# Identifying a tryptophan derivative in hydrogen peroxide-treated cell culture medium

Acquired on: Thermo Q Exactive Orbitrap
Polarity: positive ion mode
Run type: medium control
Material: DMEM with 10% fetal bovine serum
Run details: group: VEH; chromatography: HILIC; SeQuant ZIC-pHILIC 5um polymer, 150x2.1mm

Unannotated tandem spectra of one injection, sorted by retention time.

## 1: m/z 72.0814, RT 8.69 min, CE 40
ProductMz	53.039	55.055	56.050	57.058	72.081
rel. int.	3	100	3	29	55

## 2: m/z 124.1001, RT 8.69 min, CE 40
ProductMz	56.744	59.068	77.092
rel. int.	2	23	100

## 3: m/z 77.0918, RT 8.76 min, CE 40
ProductMz	57.053	59.068	60.057	61.065	77.092
rel. int.	3	100	3	20	50

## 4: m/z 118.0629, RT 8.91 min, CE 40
ProductMz	55.055	72.081
rel. int.	20	100

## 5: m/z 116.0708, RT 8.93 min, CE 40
ProductMz	70.066	116.071
rel. int.	100	18

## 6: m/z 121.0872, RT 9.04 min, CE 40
ProductMz	74.079	121.088
rel. int.	100	20

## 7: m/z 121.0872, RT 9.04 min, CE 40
ProductMz	75.076
rel. int.	100

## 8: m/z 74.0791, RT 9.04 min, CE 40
ProductMz	56.013	61.542	62.659	69.819	70.152
rel. int.	84	100	82	81	83

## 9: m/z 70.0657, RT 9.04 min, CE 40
ProductMz	51.906	68.050	70.066
rel. int.	1	1	100

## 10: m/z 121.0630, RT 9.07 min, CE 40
ProductMz	74.079
rel. int.	100

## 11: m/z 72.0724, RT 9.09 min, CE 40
ProductMz	50.283	51.010	55.055	56.050	57.058	62.027	70.057	72.072
rel. int.	1	1	20	1	5	1	1	100

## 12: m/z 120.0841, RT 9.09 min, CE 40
ProductMz	73.076	74.079	120.084
rel. int.	100	16	21

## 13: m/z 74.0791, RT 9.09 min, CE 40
ProductMz	72.064	74.079
rel. int.	2	100

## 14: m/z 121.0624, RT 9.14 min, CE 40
ProductMz	74.079
rel. int.	100

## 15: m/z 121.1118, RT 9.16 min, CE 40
ProductMz	74.079
rel. int.	100

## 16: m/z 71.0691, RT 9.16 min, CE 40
ProductMz	66.950	69.053	71.069
rel. int.	1	2	100

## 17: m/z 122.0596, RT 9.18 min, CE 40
ProductMz	75.076
rel. int.	100

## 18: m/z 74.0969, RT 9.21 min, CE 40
ProductMz	72.063
rel. int.	100

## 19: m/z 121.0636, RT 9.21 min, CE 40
ProductMz	74.079
rel. int.	100

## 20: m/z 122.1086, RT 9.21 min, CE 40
ProductMz	75.076
rel. int.	100

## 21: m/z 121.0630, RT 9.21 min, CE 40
ProductMz	74.079
rel. int.	100

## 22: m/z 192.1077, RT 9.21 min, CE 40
ProductMz	62.071	74.101	98.078	101.070	127.076	130.068	145.099	156.074	174.085
rel. int.	9	9	42	18	22	15	100	17	63

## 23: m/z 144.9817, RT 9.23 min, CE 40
ProductMz	62.930	98.078	121.966	127.076	133.843
rel. int.	15	100	24	43	9

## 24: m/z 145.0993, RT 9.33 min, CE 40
ProductMz	98.078	114.073	127.076	141.091	145.099
rel. int.	100	6	29	4	46

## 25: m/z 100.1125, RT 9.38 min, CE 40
ProductMz	62.756	70.210	72.081	79.330	100.112
rel. int.	40	47	58	46	100

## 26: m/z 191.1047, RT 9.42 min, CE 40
ProductMz	51.290	55.715	67.971	97.075	108.691	112.277	137.430	173.081
rel. int.	85	73	81	81	80	83	73	100

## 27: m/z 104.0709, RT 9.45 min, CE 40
ProductMz	70.200	83.129	83.499	86.061	91.790	100.532
rel. int.	80	85	90	73	73	100

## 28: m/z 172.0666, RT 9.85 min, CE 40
ProductMz	60.057	77.028	78.037	107.066	151.993	154.043	172.067
rel. int.	52	100	22	14	7	16	14

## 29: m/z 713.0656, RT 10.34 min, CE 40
ProductMz	179.039	226.190	279.251	340.049	353.425	454.736	459.087	646.692	647.533	709.642
rel. int.	81	100	76	92	86	75	90	81	75	90

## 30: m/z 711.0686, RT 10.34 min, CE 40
ProductMz	149.072	165.119	177.044	179.041	283.049	285.047	336.053	338.051	391.058	393.049	428.313	429.903	444.056	446.051
rel. int.	21	22	38	46	39	57	29	100	26	23	23	24	33	38

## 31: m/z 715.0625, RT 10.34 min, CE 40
ProductMz	126.940	133.842	226.196	278.259	340.048	353.436	561.744	709.665
rel. int.	55	72	71	65	99	62	77	100

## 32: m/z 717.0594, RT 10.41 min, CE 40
ProductMz	63.983	95.868	186.937	204.164	207.222	221.875	375.725	628.301	629.315	709.180
rel. int.	49	43	53	52	54	50	53	58	52	100

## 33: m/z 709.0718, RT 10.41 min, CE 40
ProductMz	153.866	157.085	304.783	336.052	338.050	382.713	412.951
rel. int.	87	95	97	99	100	95	88

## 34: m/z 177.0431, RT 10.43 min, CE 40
ProductMz	50.079	151.944
rel. int.	78	100

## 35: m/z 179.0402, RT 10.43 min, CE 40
ProductMz	100.114	111.864	133.843	145.132	157.078
rel. int.	70	82	100	72	85

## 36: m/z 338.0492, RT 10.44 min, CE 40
ProductMz	218.112	218.136	296.342	313.727
rel. int.	71	100	37	33

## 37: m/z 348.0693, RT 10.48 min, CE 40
ProductMz	90.287	127.209	128.174	136.062	186.933	216.427	216.453	277.546	303.518	348.069
rel. int.	15	15	13	94	17	100	30	15	40	45

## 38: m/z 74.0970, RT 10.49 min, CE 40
ProductMz	69.812	74.097
rel. int.	3	100

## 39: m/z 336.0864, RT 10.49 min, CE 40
ProductMz	104.107	133.843	141.084	176.962	191.153	202.977	336.087
rel. int.	79	22	18	54	18	47	100

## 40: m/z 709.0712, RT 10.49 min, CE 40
ProductMz	177.043	336.052	338.049	353.430	506.221
rel. int.	100	95	97	87	71

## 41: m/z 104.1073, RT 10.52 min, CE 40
ProductMz	59.216	60.081	61.282	77.666	86.348	102.323	104.107
rel. int.	3	41	3	4	3	3	100

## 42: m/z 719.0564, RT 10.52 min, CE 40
ProductMz	50.840	56.529	145.735	229.398	234.366	303.503	303.543	435.101	461.643	628.348	709.964
rel. int.	36	36	39	40	47	74	100	40	48	39	49

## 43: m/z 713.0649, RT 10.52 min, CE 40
ProductMz	77.999	177.043	179.040	242.874	279.269	287.044	338.051	340.046	353.434	709.979	710.109
rel. int.	43	93	88	45	55	41	85	100	52	44	64

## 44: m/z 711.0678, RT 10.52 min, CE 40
ProductMz	157.078	177.043	179.041	283.047	285.047	336.052	338.051	340.048	391.050	444.056	628.334
rel. int.	23	62	55	32	71	68	100	33	39	55	29

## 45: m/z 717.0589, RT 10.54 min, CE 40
ProductMz	60.920	133.846	141.869	157.082	186.945	387.412	450.411
rel. int.	65	100	75	92	76	77	81

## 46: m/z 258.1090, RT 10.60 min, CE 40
ProductMz	60.081	71.074	86.097	98.985	104.107	125.000	184.073	190.141	218.099	218.124	258.110
rel. int.	10	6	13	10	100	12	3	2	4	10	41

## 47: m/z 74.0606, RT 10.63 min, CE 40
ProductMz	56.050	57.034	59.428	59.473	74.061
rel. int.	100	43	4	4	72

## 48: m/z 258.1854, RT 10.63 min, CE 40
ProductMz	104.107	165.093	218.060	223.839
rel. int.	21	17	100	16

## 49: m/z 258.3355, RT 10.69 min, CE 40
ProductMz	58.920	126.995	183.864	218.054	218.079
rel. int.	19	18	20	46	100

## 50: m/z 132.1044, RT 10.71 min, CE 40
ProductMz	50.392	56.547	90.055
rel. int.	5	6	100

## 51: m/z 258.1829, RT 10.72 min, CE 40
ProductMz	104.107	186.933	195.194	218.148	218.174
rel. int.	100	32	22	91	69

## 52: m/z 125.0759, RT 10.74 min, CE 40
ProductMz	60.057	77.028	78.068	89.055	107.066	110.057
rel. int.	80	3	100	5	21	2

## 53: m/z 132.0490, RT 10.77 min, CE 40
ProductMz	87.056	90.055	114.066
rel. int.	4	100	2

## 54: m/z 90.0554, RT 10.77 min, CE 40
ProductMz	72.078	72.081	90.056
rel. int.	17	100	59

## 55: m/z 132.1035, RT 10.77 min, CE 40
ProductMz	87.056	90.055	114.066
rel. int.	5	100	2

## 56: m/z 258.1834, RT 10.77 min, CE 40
ProductMz	79.771	81.147	104.107	112.659	117.452	137.635	218.166
rel. int.	17	18	21	16	18	17	100

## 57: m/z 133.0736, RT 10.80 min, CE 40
ProductMz	59.952	86.071	88.059	89.026	90.055	91.059
rel. int.	4	6	5	3	57	100

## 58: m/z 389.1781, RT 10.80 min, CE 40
ProductMz	55.037	104.107	149.148	153.192	177.948	215.011	215.037	235.249	258.109
rel. int.	10	23	9	8	9	26	100	8	50

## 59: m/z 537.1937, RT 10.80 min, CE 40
ProductMz	104.107	218.171	221.018	226.192	280.090	327.008	509.880	537.189
rel. int.	38	100	31	23	54	23	29	53

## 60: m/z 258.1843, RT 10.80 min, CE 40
ProductMz	51.253	56.308	62.463	83.684	112.861	133.842	179.517	220.263
rel. int.	28	30	27	27	30	39	27	100
